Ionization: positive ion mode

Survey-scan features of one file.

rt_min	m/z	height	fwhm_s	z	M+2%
14.68	562.539	1.9e1	4	-	-
14.68	520.482	1.7e1	4	-	-
14.68	156.988	1.1e1	14	-	-
14.68	302.976	1.1e1	6	-	-
14.68	285.913	7.1e0	4	-	-
14.69	311.262	5.1e1	7	-	-
14.69	286.915	1.9e1	5	-	-
14.69	380.334	8.5e0	3	-	-
14.70	245.882	3.2e1	5	-	-
14.70	144.984	2.0e1	5	-	-
14.70	685.112	1.0e1	7	-	-
14.71	548.518	1.7e1	4	-	-
14.71	494.472	2.4e1	9	-	-
14.71	578.569	2.0e1	7	1	-
14.71	467.271	1.5e1	4	-	-
14.71	291.604	1.2e1	4	-	-
14.72	186.986	3.4e1	4	-	-
14.72	568.580	1.8e1	7	-	-
14.72	470.461	1.4e1	3	-	-
14.72	224.984	7.0e0	3	-	-
14.73	466.260	4.8e1	13	-	-
14.74	480.447	2.2e1	4	-	-
14.75	145.960	3.8e1	3	-	-
14.75	483.270	2.6e1	15	-	-
14.75	618.585	1.9e1	5	-	-
14.75	182.192	1.3e1	4	-	-
14.76	540.540	2.1e1	5	-	-
14.76	565.558	1.7e1	7	-	-
14.76	478.420	1.0e1	4	-	-
14.76	509.495	9.1e0	5	-	-
14.76	510.506	2.8e1	10	-	-
14.76	165.990	2.1e1	5	-	-
14.76	592.571	1.6e1	6	-	-
14.76	715.194	1.0e1	5	-	-
14.76	535.521	8.1e0	4	-	-
14.77	311.264	5.0e1	5	-	-
14.78	145.955	3.1e1	3	-	-
14.78	115.965	2.6e1	6	-	-
14.78	456.446	1.5e1	7	-	-
14.78	146.983	1.2e1	5	-	-
14.79	546.494	1.8e1	5	-	-
14.79	154.963	9.1e0	4	-	-
14.79	559.485	8.1e0	4	-	-
14.80	566.569	1.9e1	5	-	-
14.80	552.551	1.9e1	7	-	-
14.80	100.954	1.1e1	3	-	-
14.81	270.094	4.4e1	11	2	-
14.81	284.914	3.3e1	3	-	-
14.81	580.577	1.8e1	3	-	-
14.81	113.961	1.7e1	4	-	-
14.82	608.608	2.3e1	3	-	-
14.82	642.614	1.5e1	3	-	-
14.82	614.535	1.1e1	5	-	-
14.82	284.907	3.5e1	12	-	-
14.82	115.962	2.7e1	4	-	-
14.82	449.262	1.8e1	5	-	-
14.82	636.645	1.7e1	6	-	-
14.82	497.492	1.2e1	3	-	-
14.83	541.189	3.8e1	10	-	-
14.83	618.595	2.0e1	3	-	-
14.83	492.460	2.0e1	7	-	-
14.83	138.975	1.4e1	4	-	-
14.83	100.961	8.1e0	3	-	-
14.84	522.494	2.4e1	3	-	-
14.84	544.491	1.6e1	3	-	-
14.84	604.591	1.4e1	8	-	-
14.85	562.535	2.2e1	5	-	-
14.85	646.623	2.0e1	5	-	-
14.85	117.966	9.1e0	4	-	-
14.86	186.981	4.8e1	11	-	-
14.86	466.268	3.7e1	7	-	-
14.86	590.570	2.4e1	3	-	-
14.87	550.528	2.6e1	9	-	-
14.87	602.558	1.8e1	4	-	-
14.87	521.488	1.5e1	4	-	-
14.87	542.187	1.3e1	7	-	-
14.87	525.511	9.1e0	6	-	-
14.87	269.101	8.1e0	6	-	-
14.87	245.881	4.7e1	6	-	-
14.87	536.517	2.6e1	8	-	-
14.87	634.610	1.8e1	3	-	-
14.87	529.448	1.0e1	7	-	-
14.87	113.518	8.1e0	4	-	-
14.88	145.959	3.7e1	4	-	-
14.88	453.779	3.1e1	7	-	-
14.88	535.494	1.7e1	5	-	-
14.89	522.500	3.0e1	5	-	-
14.89	507.270	2.0e1	7	-	-
14.89	588.550	1.9e1	7	-	-
14.89	609.600	1.3e1	4	-	-
14.89	521.224	7.1e0	4	-	-
14.90	661.631	1.2e1	7	-	-
14.90	183.963	1.1e1	4	-	-
14.91	610.612	2.0e1	10	-	-
14.92	541.189	5.0e1	4	-	-
14.92	270.096	3.3e1	7	-	-
14.92	618.592	2.6e1	4	-	-
14.92	564.542	2.6e1	6	-	-
14.92	101.507	2.2e1	9	-	-
14.92	480.449	2.2e1	10	-	-
